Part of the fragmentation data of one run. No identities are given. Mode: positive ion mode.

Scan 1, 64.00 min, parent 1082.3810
Weak [<10%]: m/z 670.340 810.851 831.444 875.515 952.869 976.039 983.972 1005.503 1039.106 1046.056 1051.041 1052.251
Medium [10-30%]: m/z 605.691 809.797 825.677 835.649 838.773 847.302 888.736 895.716 918.627 936.681 953.791 981.920 994.136 997.800 1022.045 1023.887 1024.929 1038.000 1047.125 1050.125 1066.119
Strong [30-70%]: m/z 1022.907 1065.065
Very strong [>70%]: m/z 1064.177

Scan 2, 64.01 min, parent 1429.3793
Weak [<10%]: m/z 475.143 578.300
Medium [10-30%]: m/z 562.991 684.634 851.660 1130.180 1170.161 1213.407 1216.098 1354.318 1367.826
Strong [30-70%]: m/z 682.464 697.611 713.123 841.878 955.991 997.987 1071.988 1080.407 1115.611 1285.289 1313.827 1329.918 1370.381 1376.872 1398.190 1412.685
Very strong [>70%]: m/z 371.091 1266.158 1342.428 1344.354

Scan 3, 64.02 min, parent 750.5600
Weak [<10%]: m/z 146.982 186.078 453.218
Medium [10-30%]: m/z 185.077 579.360 626.584
Strong [30-70%]: m/z 184.073
Very strong [>70%]: m/z 705.500

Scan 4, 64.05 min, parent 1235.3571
Weak [<10%]: m/z 324.957 360.984 431.025 444.821 446.288 994.898 1171.227 1199.255
Medium [10-30%]: m/z 355.053 356.173 357.272 429.103 430.040 772.318 952.446 1051.654 1118.078 1201.349
Very strong [>70%]: m/z 1187.295

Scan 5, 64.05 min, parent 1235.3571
Weak [<10%]: m/z 269.944 325.385 342.079 356.118 415.162 430.337 607.536 838.703 888.753 922.130 1028.858
Medium [10-30%]: m/z 282.205 594.285 615.367 977.050 1068.436 1185.415 1233.025
Strong [30-70%]: m/z 503.436 504.246
Very strong [>70%]: m/z 1186.396

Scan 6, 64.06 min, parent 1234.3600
Weak [<10%]: m/z 340.913 369.237 371.093 396.429 445.083 504.097 601.667 616.605 651.217 681.352 792.934 867.659 1012.584 1076.214 1118.312 1128.067
Medium [10-30%]: m/z 266.945 281.044 429.158 503.284 1106.342 1183.860 1188.424 1199.393 1216.356 1217.228
Strong [30-70%]: m/z 355.159
Very strong [>70%]: m/z 1185.372

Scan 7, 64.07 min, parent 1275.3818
Medium [10-30%]: m/z 341.112 986.013 1022.957
Strong [30-70%]: m/z 601.739 750.804 913.817 937.897 1120.783 1132.190 1217.097 1217.992 1241.248 1244.461
Very strong [>70%]: m/z 822.876 839.280 1260.157

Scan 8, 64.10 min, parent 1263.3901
Weak [<10%]: m/z 325.109 325.988 327.232 342.149 342.936 357.747 372.168 447.172 743.949 754.018 797.846 948.800 1171.733
Medium [10-30%]: m/z 267.016 280.979 282.081 341.139 356.039 371.171 373.272 445.313 503.147 504.305 505.174 1187.477
Strong [30-70%]: m/z 430.116 431.125 1201.265
Very strong [>70%]: m/z 355.127 429.124

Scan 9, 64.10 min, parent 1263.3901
Weak [<10%]: m/z 265.081 266.948 328.031 369.871 372.237 414.959 520.442 577.939 595.459 651.281 889.597 974.366 979.780 1170.463 1185.223 1185.898 1199.364
Medium [10-30%]: m/z 268.053 281.120 282.163 325.234 371.082 577.114 971.948 1132.250 1169.784 1186.509
Strong [30-70%]: m/z 341.106 356.149 430.299 446.229 503.207 504.192 1200.312
Very strong [>70%]: m/z 355.097 429.158

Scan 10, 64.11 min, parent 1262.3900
Weak [<10%]: m/z 266.998 267.912 324.739 327.060 356.215 371.121 430.033 445.097 577.125 700.529 798.311 852.467 902.625 946.944 963.199 996.781 1183.276 1218.388 1226.215
Medium [10-30%]: m/z 829.219 1184.234 1185.368 1199.322
Strong [30-70%]: m/z 281.071 340.976 503.087
Very strong [>70%]: m/z 355.067 429.103

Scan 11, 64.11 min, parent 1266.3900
Weak [<10%]: m/z 269.174 342.268 355.174 856.827 864.837 1188.312
Medium [10-30%]: m/z 280.979 282.175 296.949 298.169 323.144 343.029 359.095 429.124 430.068 432.110 489.354 505.394 506.128 610.302 727.690 753.531 878.706 946.959 948.008 958.635 1155.315 1173.220 1247.792 1249.070
Strong [30-70%]: m/z 340.944 356.072 504.108
Very strong [>70%]: m/z 357.092 431.177 1203.377

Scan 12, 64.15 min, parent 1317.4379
Weak [<10%]: m/z 627.102
Medium [10-30%]: m/z 410.377 489.547 494.303 682.503 796.125 943.220 977.199 1010.760 1073.039 1090.118 1231.369 1259.381 1285.592 1299.952
Strong [30-70%]: m/z 503.247 710.676 812.521 839.673 874.201 934.431 970.729 1123.299 1201.146 1220.116 1232.748 1258.296
Very strong [>70%]: m/z 1298.993

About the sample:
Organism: Mus musculus
Mass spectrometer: LTQ Orbitrap Velos
Preparation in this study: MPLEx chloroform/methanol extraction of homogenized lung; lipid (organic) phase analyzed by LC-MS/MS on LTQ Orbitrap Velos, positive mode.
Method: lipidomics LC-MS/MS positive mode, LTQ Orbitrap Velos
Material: lung
Time: 4 days
Title: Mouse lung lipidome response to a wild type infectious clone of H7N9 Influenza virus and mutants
